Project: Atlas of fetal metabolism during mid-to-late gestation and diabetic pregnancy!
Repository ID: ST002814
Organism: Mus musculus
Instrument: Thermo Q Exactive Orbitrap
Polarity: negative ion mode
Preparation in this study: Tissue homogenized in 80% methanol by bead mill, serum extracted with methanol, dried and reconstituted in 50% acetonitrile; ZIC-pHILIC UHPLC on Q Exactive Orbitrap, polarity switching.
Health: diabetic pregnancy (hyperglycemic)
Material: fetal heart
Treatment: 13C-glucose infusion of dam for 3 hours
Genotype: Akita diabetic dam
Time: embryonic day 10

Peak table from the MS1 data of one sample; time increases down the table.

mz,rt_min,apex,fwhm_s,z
684.734,18.75,8.7e4,17,-
636.755,18.75,8.1e4,17,-
580.768,18.75,7.9e4,23,-
189.931,18.75,7.4e4,26,-
206.928,18.75,6.1e4,35,-
689.737,18.75,6.1e4,20,-
768.679,18.75,4.2e4,23,-
253.905,18.80,4.1e5,32,-
161.956,18.80,4.0e5,30,-
344.861,18.80,1.9e5,23,-
594.744,18.80,1.7e5,23,-
269.900,18.80,1.5e5,29,-
375.843,18.80,1.5e5,26,-
474.804,18.80,1.4e5,23,-
766.679,18.80,1.4e5,23,-
309.892,18.80,1.4e5,26,-
138.957,18.80,1.3e5,26,-
391.841,18.80,1.3e5,23,-
309.871,18.80,1.3e5,23,-
166.935,18.80,1.2e5,20,-
116.971,18.80,1.1e5,30,-
138.934,18.80,9.9e4,29,-
872.644,18.80,9.7e4,33,-
350.893,18.80,8.4e4,29,-
494.814,18.80,8.3e4,23,-
156.942,18.80,8.0e4,50,-
182.956,18.80,8.0e4,20,-
261.950,18.80,7.6e4,29,-
415.836,18.80,7.4e4,26,-
646.741,18.80,7.2e4,16,-
485.796,18.80,7.1e4,30,-
272.900,18.80,6.7e4,23,-
390.849,18.80,6.7e4,20,-
282.902,18.80,5.6e4,27,-
337.887,18.80,5.5e4,20,-
220.943,18.80,5.4e4,23,-
978.607,18.80,5.3e4,23,-
686.732,18.80,4.1e4,30,-
202.945,18.80,4.0e4,23,-
388.850,18.86,4.3e5,26,-
266.913,18.86,3.4e5,29,-
554.751,18.86,3.2e5,23,-
488.780,18.86,3.0e5,23,-
532.769,18.86,2.5e5,23,-
660.715,18.86,2.3e5,26,-
74.966,18.86,2.3e5,40,-
244.930,18.86,2.0e5,36,-
269.879,18.86,1.9e5,26,-
426.806,18.86,1.7e5,26,-
450.786,18.86,1.6e5,23,-
204.922,18.86,1.6e5,26,-
472.831,18.86,1.6e5,23,-
115.974,18.86,1.4e5,33,-
158.949,18.86,1.4e5,30,-
238.897,18.86,1.3e5,26,-
384.814,18.86,1.2e5,23,-
181.946,18.86,1.2e5,23,-
155.985,18.86,1.1e5,30,-
163.935,18.86,9.6e4,33,-
379.832,18.86,9.5e4,13,-
244.862,18.86,8.7e4,26,-
548.744,18.86,8.7e4,23,-
190.975,18.86,8.6e4,26,-
556.750,18.86,8.5e4,20,-
227.930,18.86,7.3e4,27,-
782.653,18.86,7.3e4,40,-
488.806,18.86,7.3e4,23,-
203.907,18.86,6.8e4,27,-
116.962,18.86,6.7e4,23,-
412.830,18.86,6.5e4,20,-
180.931,18.86,6.0e4,26,-
360.835,18.86,5.9e4,23,-
81.013,18.86,5.3e4,27,-
700.707,18.86,5.2e4,23,-
504.754,18.86,5.0e4,20,-
224.921,18.86,5.0e4,26,-
282.887,18.91,3.6e5,26,-
404.824,18.91,1.8e5,26,-
204.880,18.91,1.7e5,33,-
464.761,18.91,1.6e5,20,-
344.822,18.91,1.5e5,23,-
138.922,18.91,1.3e5,23,-
278.851,18.91,1.2e5,23,-
156.912,18.91,1.2e5,27,-
570.725,18.91,1.1e5,23,-
203.928,18.91,1.1e5,30,-
366.867,18.91,1.0e5,23,-
490.779,18.91,8.1e4,20,-
534.769,18.91,7.8e4,17,-
230.929,18.91,7.3e4,30,-
182.903,18.91,7.1e4,30,-
676.689,18.91,7.1e4,47,-
888.617,18.91,6.9e4,33,-
442.780,18.91,5.9e4,13,-
250.036,18.91,5.6e4,37,-
382.842,18.91,5.6e4,13,-
510.787,18.91,5.4e4,16,-
159.964,18.91,4.9e4,20,-
333.894,18.91,4.4e4,16,-
320.842,18.97,3.2e5,27,-
125.003,18.97,3.0e5,36,-
100.973,18.97,2.4e5,27,-
216.914,18.97,2.2e5,33,-
202.939,18.97,2.2e5,33,-
260.905,18.97,1.7e5,33,-
141.972,18.97,1.0e5,30,-
150.982,18.97,1.0e5,33,-
238.858,18.97,9.4e4,27,-
204.989,18.97,9.0e4,23,-
358.798,18.97,8.7e4,17,-
172.924,18.97,7.8e4,30,-
138.983,18.97,7.4e4,23,-
194.907,18.97,7.3e4,20,-
322.840,18.97,7.2e4,20,-
204.834,18.97,5.8e4,30,-
182.996,18.97,5.4e4,17,-
182.923,18.97,5.2e4,20,-
284.885,18.97,5.2e4,27,-
85.010,18.97,4.7e4,30,-
610.718,18.97,4.5e4,27,-
131.011,18.97,4.3e4,23,-
441.800,18.97,4.2e4,23,-
168.993,18.97,3.7e4,23,-
204.946,19.02,1.0e5,33,-
138.959,19.02,9.4e4,27,-
116.954,19.02,7.8e4,27,-
97.982,19.02,7.7e4,33,-
182.954,19.02,7.3e4,27,-
298.860,19.02,6.6e4,23,-
140.964,19.02,4.6e4,50,-
184.995,19.02,3.6e4,13,-
72.975,19.02,3.2e4,24,-
218.913,19.02,3.1e4,17,-
116.973,19.08,9.3e4,37,-
116.924,19.08,6.8e4,30,-
182.897,19.08,5.5e4,27,-
599.747,19.13,3.1e4,20,-
994.581,19.19,3.1e4,20,-
494.782,19.19,1.5e4,17,-
668.703,19.25,1.8e4,17,-
160.942,19.25,1.5e4,28,-
615.720,19.30,1.8e4,17,-
716.682,19.30,1.3e4,14,-
501.770,19.36,2.4e4,28,-
692.663,19.42,3.3e4,28,-
814.602,19.42,2.8e4,24,-
670.682,19.42,2.5e4,25,-
920.566,19.42,2.4e4,18,-
626.691,19.42,1.6e4,28,-
776.645,19.42,1.5e4,14,-
936.539,19.42,1.5e4,18,-
816.600,19.42,1.4e4,17,-
429.806,19.42,1.3e4,32,-
116.944,19.48,5.7e4,24,-
564.719,19.48,5.4e4,28,-
586.699,19.48,5.2e4,28,-
456.775,19.48,2.7e4,24,-
520.727,19.48,2.6e4,28,-
506.750,19.48,2.5e4,32,-
588.698,19.48,2.4e4,18,-
830.575,19.48,2.4e4,21,-
504.781,19.48,2.4e4,28,-
708.637,19.48,2.3e4,21,-
526.761,19.48,2.2e4,21,-
550.742,19.48,2.2e4,25,-
686.655,19.48,2.0e4,21,-
184.951,19.48,2.0e4,39,-
648.699,19.48,1.8e4,28,-
792.617,19.48,1.8e4,18,-
509.757,19.48,1.8e4,25,-
117.953,19.48,1.7e4,25,-
437.793,19.48,1.7e4,32,-
632.726,19.48,1.6e4,28,-
445.781,19.48,1.6e4,25,-
178.902,19.48,1.5e4,205,-
406.822,19.48,1.5e4,32,-
694.661,19.48,1.4e4,14,-
800.626,19.48,1.4e4,18,-
612.715,19.48,1.3e4,28,-
522.725,19.48,1.3e4,21,-
428.804,19.48,1.3e4,25,-
672.680,19.48,1.2e4,18,-
480.736,19.54,7.8e4,28,-
420.799,19.54,5.5e4,28,-
442.781,19.54,4.9e4,32,-
360.796,19.54,3.1e4,28,-
482.733,19.54,2.8e4,25,-
580.692,19.54,2.6e4,21,-
542.735,19.54,2.2e4,21,-
156.938,19.54,2.0e4,57,-
444.779,19.54,1.8e4,25,-
626.718,19.54,1.5e4,25,-
285.853,19.54,1.5e4,28,-
125.958,19.54,1.4e4,21,-
846.549,19.54,1.2e4,14,-
358.798,19.60,1.0e5,28,-
398.790,19.60,8.4e4,32,-
336.816,19.60,6.6e4,25,-
292.827,19.60,3.4e4,25,-
414.764,19.60,3.3e4,21,-
400.788,19.60,2.7e4,32,-
458.755,19.60,2.6e4,21,-
194.948,19.60,2.5e4,49,-
436.772,19.60,2.4e4,18,-
496.709,19.60,2.2e4,21,-
602.673,19.60,2.2e4,21,-
338.814,19.60,1.9e4,25,-
374.772,19.60,1.9e4,18,-
566.716,19.60,1.9e4,21,-
642.692,19.60,1.5e4,14,-
398.817,19.60,1.3e4,21,-
416.762,19.60,1.2e4,18,-
161.943,19.65,1.2e4,18,-
222.020,19.65,1.2e4,57,-
314.850,19.65,1.1e4,18,-
232.904,19.71,1.8e4,29,-
380.821,19.71,1.2e4,21,-
182.942,19.71,1.1e4,82,-
376.799,19.71,1.0e4,21,-
182.947,19.77,1.7e4,57,-
404.839,19.77,1.6e4,39,-
484.763,19.77,1.3e4,18,-
482.761,19.77,1.2e4,18,-
378.800,19.77,1.1e4,25,-
343.958,19.77,1.1e4,18,-
190.890,19.77,1.0e4,25,-
94.991,19.83,4.0e5,59,-
182.955,19.83,6.1e4,85,-
172.916,19.83,3.9e4,81,-
298.876,19.83,3.3e4,39,-
486.785,19.83,1.8e4,32,-
278.876,19.83,1.8e4,28,-
254.862,19.83,1.7e4,32,-
466.788,19.83,1.6e4,29,-
470.811,19.83,1.5e4,46,-
266.010,19.89,2.8e4,67,-
364.847,19.89,2.6e4,32,-
256.863,19.89,2.2e4,32,-
182.980,19.89,2.0e4,39,-
426.794,19.89,2.0e4,29,-
322.894,19.89,1.7e4,47,-
296.855,19.89,1.7e4,28,-
320.833,19.89,1.5e4,25,-
409.929,19.89,1.1e4,25,-
468.789,19.89,1.0e4,32,-
282.902,19.95,5.4e4,43,-
216.930,19.95,5.0e4,46,-
360.825,19.95,2.2e4,32,-
210.925,19.95,1.7e4,47,-
362.827,19.95,1.4e4,29,-
322.870,19.95,1.3e4,43,-
306.002,19.95,1.2e4,36,-
185.026,19.95,1.1e4,57,-
238.888,20.01,4.4e4,43,-
240.889,20.01,3.4e4,46,-
344.851,20.01,2.9e4,54,-
174.917,20.01,2.7e4,50,-
280.881,20.01,2.5e4,43,-
348.874,20.01,2.4e4,46,-
410.822,20.01,2.4e4,46,-
304.859,20.01,2.0e4,39,-
308.881,20.01,1.7e4,57,-
382.862,20.01,1.2e4,100,-
371.974,20.01,1.0e4,39,-
327.984,20.07,2.5e4,39,-
388.866,20.07,2.3e4,39,-
393.955,20.07,2.1e4,43,-
450.814,20.07,1.8e4,43,-
346.853,20.07,1.7e4,46,-
250.918,20.07,1.6e4,75,-
454.837,20.07,1.5e4,43,-
386.845,20.07,1.4e4,43,-
287.992,20.07,1.3e4,64,-
452.816,20.07,1.1e4,39,-
433.947,20.07,1.0e4,36,-
372.877,20.07,1.0e4,36,-
182.955,20.13,6.1e4,163,-
408.854,20.13,1.3e4,40,-
103.997,20.13,1.3e4,215,-
96.987,20.19,1.1e4,166,-
330.880,20.25,1.7e4,61,-
184.989,20.25,1.5e4,25,-
438.863,20.25,1.5e4,64,-
418.864,20.25,1.2e4,82,-
436.843,20.25,1.0e4,43,-
182.930,20.31,6.9e4,36,-
434.840,20.31,1.8e4,75,-
272.921,20.37,3.6e4,79,-
292.907,20.37,1.3e4,96,-
118.007,20.37,1.1e4,268,-
188.938,20.43,4.2e5,93,1
228.931,20.43,4.1e5,64,-
294.903,20.43,1.8e5,50,-
162.959,20.43,1.7e5,71,-
206.949,20.43,1.6e5,89,-
334.895,20.43,1.5e5,43,-
400.866,20.43,1.2e5,32,-
266.928,20.43,8.7e4,142,-
312.913,20.43,5.9e4,54,-
328.878,20.43,4.9e4,128,-
182.896,20.43,4.1e4,50,-
440.859,20.43,3.2e4,32,-
372.892,20.43,3.2e4,57,-
332.900,20.43,2.9e4,82,-
347.884,20.43,2.6e4,21,-
183.030,20.43,2.6e4,32,-
123.945,20.43,2.1e4,40,-
143.914,20.43,2.0e4,43,-
506.830,20.43,1.8e4,39,-
370.871,20.43,1.8e4,54,-
291.894,20.43,1.6e4,39,-
277.924,20.43,1.4e4,79,-
417.974,20.43,1.3e4,79,-
366.887,20.43,1.3e4,106,-
171.959,20.49,4.1e4,71,-
394.848,20.49,3.0e4,93,-
306.921,20.49,2.7e4,86,-
189.957,20.49,1.2e4,152,-
146.964,20.49,1.1e4,79,-
346.843,20.49,1.1e4,152,-
158.943,20.55,6.2e4,175,-
224.914,20.55,6.2e4,145,-
264.907,20.55,3.8e4,89,-
298.939,20.55,1.2e4,155,-
236.933,20.55,1.1e4,145,-
200.956,20.61,1.4e5,162,-
234.944,20.61,4.4e4,166,-
262.907,20.61,4.1e4,162,-
312.901,20.61,3.3e4,106,-
288.886,20.61,2.4e4,135,-
306.896,20.61,2.4e4,169,-
352.893,20.61,1.8e4,175,-
247.911,20.61,1.2e4,159,-
246.929,20.67,6.5e4,165,1
300.915,20.67,2.6e4,155,-
260.923,20.73,1.4e4,169,-
227.915,20.73,1.2e4,152,-
280.872,20.73,1.2e4,158,-
426.853,20.73,1.0e4,131,-
78.957,20.79,2.9e4,241,-
316.892,20.79,1.4e4,186,-
206.936,20.79,1.2e4,155,-
182.937,20.85,5.8e4,32,-
260.891,20.85,1.0e4,165,-
182.956,20.91,6.6e4,49,-
165.942,20.97,1.7e4,162,-
276.900,21.02,1.3e4,171,-
166.060,21.02,1.2e4,96,-
134.984,21.08,9.1e4,169,-
178.974,21.14,3.7e4,166,-
160.963,21.14,3.0e4,166,-
191.018,21.14,1.5e4,208,-
136.961,21.20,2.1e4,189,-
194.905,21.26,5.1e4,21,-
123.945,21.26,4.5e4,18,-
117.927,21.26,2.5e4,25,-
180.951,21.26,1.1e4,196,-
234.956,21.32,1.6e4,152,-
182.998,21.38,1.9e4,91,-
258.891,21.49,1.9e4,151,-
300.904,21.55,2.4e4,152,-
254.930,21.55,1.8e4,141,-
294.923,21.55,1.1e4,134,-
118.950,21.61,4.0e4,189,-
176.941,21.61,3.1e4,155,-
172.969,21.73,1.6e5,164,-
182.955,21.73,6.9e4,87,-
96.959,21.73,1.5e4,208,-
346.876,21.73,1.3e4,95,-
156.947,21.79,2.1e4,134,-
252.942,21.79,1.5e4,129,-
208.952,21.79,1.5e4,152,-
115.050,21.79,1.1e4,350,-
120.971,21.84,1.5e5,231,-
194.951,21.84,1.1e5,168,-
294.910,21.84,2.7e4,171,-
196.940,21.84,1.5e4,152,-
354.041,21.90,1.7e4,144,-
166.060,21.90,1.6e4,70,-
268.919,21.90,1.3e4,109,-
138.981,21.90,1.1e4,200,-
250.947,21.96,1.0e5,157,-
183.029,21.96,4.7e4,14,-
232.948,21.96,1.3e4,133,-
76.990,21.96,1.0e4,144,-
152.982,22.02,2.7e4,119,-
258.947,22.02,1.8e4,159,-
124.039,22.08,1.1e4,333,-
142.962,22.14,1.5e4,162,-
245.977,22.14,1.1e4,197,-
74.992,22.19,4.8e4,180,-
154.958,22.19,3.6e4,168,-
194.963,22.19,2.2e4,152,-
192.918,22.26,2.4e4,151,-
192.974,22.26,2.1e4,148,-
296.881,22.26,1.9e4,194,-
274.918,22.26,1.2e4,134,-
123.945,22.31,5.0e4,21,-
105.934,22.31,3.4e4,21,-
154.971,22.31,3.4e4,134,-
